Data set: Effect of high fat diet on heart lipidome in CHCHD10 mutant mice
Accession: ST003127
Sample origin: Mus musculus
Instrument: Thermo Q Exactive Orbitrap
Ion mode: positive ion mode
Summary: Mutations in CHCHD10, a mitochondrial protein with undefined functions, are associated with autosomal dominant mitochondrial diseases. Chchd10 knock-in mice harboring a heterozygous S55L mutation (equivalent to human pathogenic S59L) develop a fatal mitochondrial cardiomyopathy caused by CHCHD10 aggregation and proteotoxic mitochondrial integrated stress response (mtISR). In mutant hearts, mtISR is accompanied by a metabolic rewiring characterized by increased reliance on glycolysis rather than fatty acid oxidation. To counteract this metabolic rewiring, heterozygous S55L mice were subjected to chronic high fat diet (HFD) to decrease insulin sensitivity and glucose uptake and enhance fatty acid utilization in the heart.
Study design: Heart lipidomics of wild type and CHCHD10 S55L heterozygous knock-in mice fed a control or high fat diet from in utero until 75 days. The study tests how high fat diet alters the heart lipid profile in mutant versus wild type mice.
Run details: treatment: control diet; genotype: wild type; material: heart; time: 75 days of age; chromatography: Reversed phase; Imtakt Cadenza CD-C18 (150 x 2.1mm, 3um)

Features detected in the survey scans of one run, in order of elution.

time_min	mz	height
23.72	1004.863	1.7e6
23.72	967.714	1.6e6
23.72	941.698	7.3e5
23.72	660.952	4.2e5
23.72	984.796	3.6e5
23.72	1112.896	3.1e5
23.74	925.724	2.4e6
23.74	1042.877	7.1e5
23.74	876.837	4.4e5
23.74	850.784	4.4e5
23.74	664.945	3.6e5
23.74	1053.927	3.6e5
23.76	806.722	4.3e6
23.76	426.466	1.4e6
23.76	833.741	1.3e6
23.76	662.947	9.2e5
23.76	850.822	3.6e5
23.78	858.754	1.8e6
23.78	1056.892	8.2e5
23.78	1114.878	7.1e5
23.78	876.711	5.9e5
23.80	884.770	2.5e6
23.80	738.059	4.5e5
23.80	1068.893	4.5e5
23.80	1013.868	4.3e5
23.80	1015.849	3.9e5
23.82	927.740	6.1e6
23.82	832.738	2.5e6
23.82	908.770	1.9e6
23.82	977.755	1.7e6
23.82	943.715	1.5e6
23.82	1003.770	1.3e6
23.82	706.649	1.1e6
23.82	1082.909	7.5e5
23.82	993.729	5.3e5
23.82	894.807	4.0e5
23.82	650.521	3.1e5
23.84	934.784	2.2e6
23.84	922.880	1.3e6
23.84	922.688	1.1e6
